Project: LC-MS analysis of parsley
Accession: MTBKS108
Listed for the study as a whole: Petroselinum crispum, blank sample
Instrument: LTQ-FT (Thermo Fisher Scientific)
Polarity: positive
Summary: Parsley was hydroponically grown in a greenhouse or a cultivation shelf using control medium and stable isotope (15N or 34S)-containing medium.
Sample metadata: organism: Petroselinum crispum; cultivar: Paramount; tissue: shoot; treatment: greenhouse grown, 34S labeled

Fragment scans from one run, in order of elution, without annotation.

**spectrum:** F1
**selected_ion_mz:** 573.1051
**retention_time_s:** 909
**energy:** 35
(213.162 21)
(260.985 55)
(276.934 48)
(321.044 52)
(332.721 52)
(350.709 43)
(365.026 65)
(375.084 57)
(378.293 43)
(379.118 54)
(381.064 408)
(392.936 154)
(396.929 85)
(397.830 28)
(399.296 63)
(410.912 260)
(435.125 29)
(439.065 461)
(453.116 134)
(467.016 55)
(489.053 32)
(498.979 20)
(513.128 84)
(519.134 36)
(537.176 227)
(555.194 999)

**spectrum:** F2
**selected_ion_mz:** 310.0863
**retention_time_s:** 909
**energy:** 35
(164.044 242)
(180.914 999)
(235.047 160)
(292.161 68)

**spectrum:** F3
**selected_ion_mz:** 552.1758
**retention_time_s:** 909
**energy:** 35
(281.252 283)
(312.704 295)
(322.205 201)
(349.098 202)
(355.008 530)
(357.690 362)
(359.890 248)
(371.019 235)
(372.089 140)
(376.031 391)
(380.095 999)
(401.342 218)
(405.059 263)
(415.849 454)
(420.224 204)
(432.862 233)
(436.388 153)
(447.936 406)
(454.106 186)
(462.036 185)
(498.991 449)
(506.308 170)
(515.015 170)

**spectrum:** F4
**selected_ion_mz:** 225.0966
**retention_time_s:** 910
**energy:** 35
(69.082 54)
(81.078 31)
(82.986 48)
(97.045 33)
(99.104 27)
(105.011 126)
(127.028 82)
(134.996 42)
(139.995 33)
(143.173 47)
(147.062 88)
(151.118 24)
(163.055 31)
(165.122 48)
(167.082 42)
(169.080 23)
(179.153 153)
(181.008 60)
(183.005 28)
(184.027 73)
(189.057 149)
(189.956 51)
(192.848 51)
(197.077 131)
(206.989 999)
(207.982 112)
(209.102 362)
(210.911 48)

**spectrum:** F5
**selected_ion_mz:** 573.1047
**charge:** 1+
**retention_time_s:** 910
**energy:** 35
(260.237 32)
(277.009 61)
(286.984 33)
(291.069 52)
(307.123 45)
(321.052 27)
(336.846 97)
(359.748 66)
(363.020 24)
(375.035 30)
(381.058 511)
(391.189 22)
(392.908 100)
(397.115 108)
(399.046 27)
(407.124 29)
(411.034 231)
(414.106 31)
(422.836 23)
(435.345 33)
(439.082 505)
(464.931 24)
(466.928 51)
(468.989 62)
(536.161 29)
(537.208 215)
(553.846 21)
(555.056 999)

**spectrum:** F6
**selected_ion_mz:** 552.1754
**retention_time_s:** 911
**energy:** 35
(262.712 190)
(283.095 364)
(293.168 283)
(294.273 113)
(341.294 177)
(354.170 297)
(361.271 346)
(370.069 455)
(371.006 230)
(372.154 420)
(378.201 229)
(379.088 699)
(388.090 179)
(389.279 386)
(417.955 262)
(421.168 230)
(422.970 551)
(436.456 328)
(454.419 139)
(456.022 191)
(464.287 346)
(465.917 333)
(485.104 999)
(534.206 329)

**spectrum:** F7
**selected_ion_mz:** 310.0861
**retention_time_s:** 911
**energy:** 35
(145.988 21)
(164.003 241)
(180.921 999)
(235.072 155)
(292.186 70)

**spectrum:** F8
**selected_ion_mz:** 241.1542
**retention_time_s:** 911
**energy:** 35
(83.920 203)
(98.054 33)
(126.046 21)
(128.016 291)
(143.973 153)
(158.046 24)
(168.070 38)
(196.046 999)
(213.234 53)
(223.049 55)

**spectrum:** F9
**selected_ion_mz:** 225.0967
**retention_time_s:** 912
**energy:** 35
(99.005 77)
(99.998 61)
(104.897 138)
(108.981 27)
(130.872 40)
(136.947 33)
(146.992 113)
(152.966 29)
(155.087 55)
(157.924 27)
(162.981 34)
(164.916 141)
(167.078 45)
(171.221 45)
(179.054 88)
(180.216 60)
(181.102 58)
(183.115 89)
(183.888 215)
(189.054 133)
(189.968 40)
(195.097 60)
(197.085 151)
(202.041 59)
(207.088 999)
(209.043 480)
(212.194 32)
(216.075 101)

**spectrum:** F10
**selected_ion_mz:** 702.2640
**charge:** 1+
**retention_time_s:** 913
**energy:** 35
(300.239 468)
(493.505 302)
(495.959 277)
(510.151 211)
(512.361 775)
(528.510 602)
(534.982 999)
(536.230 396)
(564.418 231)
(569.843 230)
(579.915 354)
(626.163 254)
(684.323 658)
(685.266 497)

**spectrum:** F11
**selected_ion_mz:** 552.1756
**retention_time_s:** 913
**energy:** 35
(279.086 392)
(283.272 324)
(309.933 495)
(346.352 255)
(355.078 541)
(360.121 388)
(371.121 427)
(371.937 360)
(379.423 272)
(390.440 999)
(408.207 254)
(418.015 934)
(419.005 464)
(423.116 851)
(431.922 341)
(436.158 445)
(444.978 257)
(455.524 237)
(464.099 169)
(472.809 255)
(491.132 271)
(533.178 420)
(534.235 242)
(535.214 254)

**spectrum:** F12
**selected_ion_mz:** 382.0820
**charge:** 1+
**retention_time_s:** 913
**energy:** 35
(145.883 28)
(148.096 31)
(163.943 91)
(180.207 22)
(181.057 90)
(201.030 114)
(202.030 150)
(215.953 53)
(218.951 80)
(220.040 129)
(235.085 142)
(236.101 23)
(246.892 62)
(248.007 22)
(253.044 760)
(276.080 101)
(290.980 47)
(292.040 73)
(307.012 172)
(318.990 32)
(320.107 224)
(336.000 22)
(346.093 193)
(363.890 999)
(365.428 20)

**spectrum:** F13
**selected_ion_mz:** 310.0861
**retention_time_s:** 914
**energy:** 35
(145.977 25)
(163.923 201)
(180.941 999)
(235.100 152)
(292.027 70)

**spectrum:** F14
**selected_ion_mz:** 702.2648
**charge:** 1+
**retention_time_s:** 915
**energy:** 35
(337.161 127)
(509.912 125)
(516.140 76)
(536.076 999)
(538.991 217)
(540.258 178)
(567.152 171)
(567.806 147)
(605.435 297)
(657.744 76)

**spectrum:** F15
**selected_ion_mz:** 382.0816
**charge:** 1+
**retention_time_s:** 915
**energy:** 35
(146.015 28)
(164.017 59)
(180.988 173)
(200.890 135)
(201.972 148)
(218.966 92)
(220.066 170)
(235.145 107)
(235.881 34)
(246.958 42)
(248.890 24)
(252.980 584)
(275.999 49)
(291.769 53)
(293.349 31)
(307.134 191)
(320.084 170)
(336.168 46)
(337.831 36)
(346.133 159)
(364.026 999)
(365.052 67)

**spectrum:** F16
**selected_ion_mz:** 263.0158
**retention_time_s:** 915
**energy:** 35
(94.952 22)
(134.039 98)
(140.982 34)
(147.028 112)
(170.830 39)
(172.113 32)
(173.016 83)
(179.049 21)
(185.019 38)
(187.993 51)
(189.222 33)
(190.072 48)
(195.074 21)
(200.943 70)
(202.047 87)
(203.074 74)
(206.173 163)
(207.145 86)
(209.027 22)
(216.942 536)
(217.988 21)
(218.890 30)
(226.197 49)
(227.082 206)
(228.067 397)
(235.011 139)
(245.037 999)
(246.089 375)

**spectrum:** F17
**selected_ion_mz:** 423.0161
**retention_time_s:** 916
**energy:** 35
(163.172 24)
(211.073 29)
(232.058 24)
(249.117 25)
(253.277 20)
(254.934 43)
(260.073 83)
(269.205 23)
(281.068 20)
(288.933 21)
(304.851 20)
(317.064 106)
(331.072 49)
(333.098 33)
(335.112 32)
(336.967 37)
(358.065 20)
(361.315 55)
(363.093 143)
(379.112 251)
(379.952 24)
(387.208 91)
(393.133 34)
(404.460 187)
(405.078 999)

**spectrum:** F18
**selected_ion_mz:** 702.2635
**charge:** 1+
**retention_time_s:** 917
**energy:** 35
(360.324 640)
(375.282 999)
(382.128 313)
(491.378 349)
(510.191 567)
(511.544 674)
(530.408 641)
(536.016 820)
(546.385 458)
(580.080 387)
(592.006 573)
(612.165 390)
(625.990 567)
(684.369 915)

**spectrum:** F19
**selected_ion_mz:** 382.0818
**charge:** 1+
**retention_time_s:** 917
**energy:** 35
(117.988 21)
(163.918 99)
(181.049 180)
(201.050 78)
(202.041 128)
(217.951 45)
(219.026 83)
(220.116 93)
(235.186 77)
(235.983 27)
(246.889 41)
(249.037 23)
(253.083 716)
(275.077 26)
(276.068 100)
(291.980 51)
(307.175 141)
(320.062 234)
(336.102 54)
(337.970 50)
(340.812 33)
(346.021 128)
(363.974 999)

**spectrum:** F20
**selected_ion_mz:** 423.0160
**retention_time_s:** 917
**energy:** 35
(211.044 25)
(215.087 58)
(230.976 40)
(254.803 63)
(262.937 26)
(312.944 38)
(316.951 88)
(331.026 62)
(333.109 35)
(337.131 33)
(361.043 93)
(363.115 91)
(377.354 97)
(378.258 23)
(379.217 245)
(393.278 36)
(405.046 999)
(406.253 24)

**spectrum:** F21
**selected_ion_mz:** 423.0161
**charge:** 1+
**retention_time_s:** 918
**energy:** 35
(147.902 40)
(229.128 36)
(230.908 63)
(289.059 68)
(307.033 25)
(317.187 49)
(318.878 21)
(331.038 38)
(332.739 55)
(335.385 41)
(337.692 20)
(343.039 33)
(361.146 65)
(362.939 84)
(377.174 34)
(379.185 221)
(386.932 30)
(405.024 999)

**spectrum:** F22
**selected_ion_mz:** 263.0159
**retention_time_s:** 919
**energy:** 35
(127.117 29)
(133.082 54)
(134.051 78)
(145.970 69)
(147.020 81)
(173.116 65)
(175.073 28)
(176.943 55)
(185.187 52)
(188.975 70)
(190.117 37)
(191.007 60)
(195.048 50)
(199.177 33)
(202.257 88)
(203.033 52)
(203.922 71)
(206.105 148)
(207.155 68)
(209.238 52)
(216.957 530)
(218.952 88)
(221.060 78)
(227.146 304)
(228.002 362)
(235.080 341)
(245.092 999)
(246.028 382)

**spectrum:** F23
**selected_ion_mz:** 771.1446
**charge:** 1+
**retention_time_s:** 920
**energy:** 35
(426.913 116)
(558.963 94)
(561.143 129)
(562.797 77)
(579.155 71)
(588.009 60)
(588.944 999)
(591.198 54)
(675.045 110)

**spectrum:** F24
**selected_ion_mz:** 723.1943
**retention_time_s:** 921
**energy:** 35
(219.062 182)
(335.937 246)
(381.442 725)
(530.982 999)
(561.076 962)
(581.755 247)
(603.002 566)
(625.174 276)
(645.253 229)
(678.643 495)
(705.067 197)

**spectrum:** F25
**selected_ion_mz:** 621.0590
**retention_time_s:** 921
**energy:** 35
(279.130 39)
(352.999 96)
(398.809 28)
(410.921 100)
(413.187 65)
(423.347 89)
(426.978 59)
(429.059 999)
(439.193 51)
(440.098 25)
(441.003 211)
(503.194 62)
(520.992 59)
(603.229 72)

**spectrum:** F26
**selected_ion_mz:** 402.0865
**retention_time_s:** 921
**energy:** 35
(145.050 71)
(155.089 47)
(168.883 30)
(204.079 36)
(205.105 999)
(229.962 35)
(249.875 35)
(268.163 66)
(300.221 33)
(301.076 30)
(306.231 27)
(311.075 97)
(313.112 85)
(315.320 75)
(329.858 50)
(331.169 22)
(335.098 84)
(335.769 159)
(337.684 124)
(340.846 235)
(358.128 106)
(366.277 108)
(367.034 212)
(372.108 95)
(383.448 99)
(384.795 532)

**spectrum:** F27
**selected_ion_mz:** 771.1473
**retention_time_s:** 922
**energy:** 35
(396.474 59)
(429.102 44)
(480.898 103)
(489.043 33)
(561.049 48)
(563.195 93)
(578.731 126)
(588.985 999)
(591.277 48)
(600.176 86)
(609.183 67)
(752.235 75)

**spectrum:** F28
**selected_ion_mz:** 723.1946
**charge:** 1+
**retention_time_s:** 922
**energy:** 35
(339.214 179)
(530.632 999)
(589.027 427)

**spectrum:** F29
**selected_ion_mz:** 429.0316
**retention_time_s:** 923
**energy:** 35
(237.035 34)
(295.053 21)
(323.120 170)
(324.958 23)
(367.079 46)
(368.944 34)
(393.113 149)
(410.975 999)

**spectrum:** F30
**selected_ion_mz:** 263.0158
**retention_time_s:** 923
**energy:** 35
(93.122 22)
(110.984 22)
(127.002 31)
(146.972 72)
(171.151 31)
(172.849 72)
(175.156 24)
(178.890 28)
(189.003 48)
(190.890 44)
(200.206 39)
(202.024 104)
(203.100 114)
(206.178 101)
(210.124 24)
(217.083 325)
(219.085 27)
(227.089 173)
(228.066 273)
(230.988 48)
(234.886 230)
(244.286 292)
(245.001 999)
(246.027 350)
(247.282 153)
(254.058 54)

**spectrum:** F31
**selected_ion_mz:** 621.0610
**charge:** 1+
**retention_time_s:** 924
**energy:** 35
(278.980 23)
(317.114 23)
(413.184 217)
(429.068 999)
(439.186 65)
(439.995 39)
(442.280 25)
(459.030 67)
(482.889 99)
(521.035 34)
(562.226 41)
(602.915 46)

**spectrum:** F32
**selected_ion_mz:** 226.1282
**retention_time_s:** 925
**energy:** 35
(119.892 25)
(162.939 73)
(166.179 31)
(180.076 65)
(181.229 22)
(190.122 49)
(190.970 202)
(198.067 23)
(208.044 634)
(208.967 999)

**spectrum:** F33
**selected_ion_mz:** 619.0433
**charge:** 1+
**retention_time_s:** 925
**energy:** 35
(317.122 82)
(366.974 27)
(368.064 27)
(408.930 32)
(410.889 97)
(413.161 87)
(417.328 71)
(417.996 27)
(422.841 32)
(427.161 116)
(428.490 94)
(429.116 999)
(438.015 22)
(438.697 37)
(441.038 55)
(445.113 130)
(449.993 32)
(459.306 60)
(472.342 42)
(473.147 35)
(522.837 180)

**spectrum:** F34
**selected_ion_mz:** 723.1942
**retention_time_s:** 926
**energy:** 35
(296.876 167)
(500.610 167)
(530.945 999)
(573.433 311)
(588.882 101)
(624.920 580)
(705.441 260)

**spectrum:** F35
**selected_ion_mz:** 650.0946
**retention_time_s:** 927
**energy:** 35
(442.179 999)
(458.803 276)
(468.341 211)
(488.063 569)
(618.269 761)

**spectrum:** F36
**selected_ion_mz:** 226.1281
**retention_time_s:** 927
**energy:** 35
(162.916 84)
(170.042 26)
(180.122 66)
(190.870 202)
(208.155 999)
(209.035 752)

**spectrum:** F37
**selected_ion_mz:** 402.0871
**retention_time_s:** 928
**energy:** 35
(132.882 30)
(136.055 27)
(138.983 106)
(151.955 46)
(199.128 43)
(204.030 206)
(205.008 999)
(220.116 37)
(240.076 61)
(251.230 178)
(257.927 27)
(300.120 37)
(301.280 115)
(313.079 50)
(340.734 37)
(355.946 46)
(366.978 177)
(383.405 132)
(384.060 548)
(384.908 108)
(393.780 72)

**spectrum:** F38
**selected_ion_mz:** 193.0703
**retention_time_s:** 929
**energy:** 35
(86.882 22)
(120.885 24)
(129.007 79)
(135.042 22)
(138.932 32)
(146.966 999)
(156.861 497)
(163.103 39)
(174.904 608)
(176.063 32)

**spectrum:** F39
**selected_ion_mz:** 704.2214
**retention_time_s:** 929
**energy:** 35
(201.227 23)
(218.995 277)
(241.140 23)
(269.012 33)
(273.060 26)
(276.932 33)
(287.028 246)
(299.264 24)
(301.141 23)
(305.298 51)
(328.933 124)
(346.967 173)
(364.929 999)
(375.128 22)
(414.964 60)
(430.942 30)
(433.150 33)
(443.139 26)
(450.830 83)
(458.758 23)
(504.529 26)
(520.965 250)
(523.733 27)
(539.050 35)
(596.897 28)
(632.832 41)
(650.775 83)
(686.209 33)

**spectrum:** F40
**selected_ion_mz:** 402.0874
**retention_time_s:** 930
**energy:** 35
(127.159 125)
(144.814 125)
(152.007 131)
(173.134 138)
(202.035 84)
(204.198 286)
(204.983 976)
(221.872 76)
(223.198 170)
(239.946 373)
(250.237 377)
(253.058 92)
(267.084 168)
(287.837 84)
(312.049 244)
(340.402 291)
(341.771 100)
(347.310 155)
(358.886 170)
(366.938 511)
(370.177 100)
(384.129 416)
(384.944 999)
(387.055 430)

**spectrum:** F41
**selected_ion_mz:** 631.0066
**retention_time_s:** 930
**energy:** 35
(379.273 27)
(408.749 21)
(421.072 99)
(422.971 26)
(439.076 999)
(531.045 26)

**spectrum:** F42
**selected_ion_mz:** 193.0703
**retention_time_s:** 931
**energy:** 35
(129.054 78)
(138.990 26)
(146.881 999)
(156.956 389)
(163.009 45)
(165.052 108)
(174.905 546)
(176.068 23)

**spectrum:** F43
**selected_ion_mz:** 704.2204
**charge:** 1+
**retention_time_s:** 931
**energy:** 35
(218.989 287)
(232.927 39)
(241.163 41)
(261.056 22)
(269.298 42)
(286.934 139)
(302.690 61)
(304.902 60)
(315.159 48)
(321.974 45)
(328.947 89)
(344.823 25)
(347.024 288)
(364.770 999)
(393.031 24)
(415.055 32)
(450.714 137)
(456.820 71)
(463.183 38)
(520.977 226)
(533.447 24)
(539.108 45)
(597.142 41)
(614.790 44)
(625.819 22)
(667.802 53)
(668.628 38)
(686.246 62)

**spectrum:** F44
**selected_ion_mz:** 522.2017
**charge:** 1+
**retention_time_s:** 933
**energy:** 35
(197.144 139)
(289.140 119)
(324.942 999)
(330.250 217)
(339.988 141)
(342.803 500)
(343.855 104)
(357.116 58)
(393.342 84)
(403.997 164)
(424.214 623)
(456.447 104)
(475.928 84)
(480.785 114)
(485.393 56)
(486.210 89)
(486.985 315)
(503.583 307)

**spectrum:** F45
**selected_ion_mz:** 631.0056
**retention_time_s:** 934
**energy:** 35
(333.262 31)
(423.029 56)
(438.977 999)
(440.138 22)
(511.311 32)
(533.099 31)

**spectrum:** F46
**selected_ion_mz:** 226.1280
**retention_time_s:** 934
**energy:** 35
(120.030 23)
(162.940 81)
(180.069 85)
(184.022 20)
(184.777 22)
(198.094 25)
(208.002 546)
(208.905 999)
(210.100 29)

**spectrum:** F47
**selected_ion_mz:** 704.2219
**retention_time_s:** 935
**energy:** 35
(201.041 84)
(218.966 418)
(243.265 34)
(269.249 52)
(280.867 47)
(286.991 418)
(311.184 34)
(329.116 63)
(347.006 231)
(364.312 153)
(364.968 999)
(383.185 32)
(397.110 64)
(450.692 151)
(451.321 84)
(457.014 39)
(474.969 56)
(497.170 31)
(512.098 55)
(520.817 490)
(532.587 58)
(538.184 42)
(538.803 42)
(556.247 37)
(614.888 52)
(631.591 40)
(650.881 170)
(668.076 105)

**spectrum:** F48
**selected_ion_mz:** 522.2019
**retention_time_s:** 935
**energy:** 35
(162.812 241)
(239.170 53)
(286.129 80)
(289.063 53)
(324.717 999)
(325.346 288)
(330.076 145)
(341.917 333)
(342.813 446)
(345.170 50)
(359.975 22)
(396.752 131)
(424.006 440)
(427.060 137)
(447.149 36)
(451.157 25)
(455.316 70)
(468.719 63)
(474.357 46)
(486.079 175)
(486.742 179)
(504.702 850)
(506.256 46)

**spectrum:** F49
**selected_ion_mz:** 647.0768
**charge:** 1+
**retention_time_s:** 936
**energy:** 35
(420.912 44)
(437.198 65)
(438.942 999)
(455.136 518)
(457.156 20)
(465.005 28)
(484.113 26)
(549.118 25)
(629.431 32)

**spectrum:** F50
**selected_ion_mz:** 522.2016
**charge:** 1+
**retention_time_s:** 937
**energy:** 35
(163.135 78)
(255.047 86)
(305.853 87)
(306.908 35)
(312.748 89)
(318.896 121)
(319.780 31)
(325.088 999)
(331.226 200)
(342.165 308)
(343.080 541)
(392.663 97)
(393.365 105)
(424.251 369)
(456.316 132)
(460.521 51)
(475.900 61)
(476.581 41)
(485.679 96)
(486.552 314)
(492.305 55)
(504.145 281)
(505.004 240)
(506.186 38)

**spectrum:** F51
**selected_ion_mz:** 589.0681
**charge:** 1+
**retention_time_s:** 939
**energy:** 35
(276.977 120)
(306.916 276)
(319.011 38)
(336.872 96)
(366.948 234)
(373.076 32)
(391.102 160)
(396.919 262)
(408.998 692)
(427.008 999)
(570.987 66)
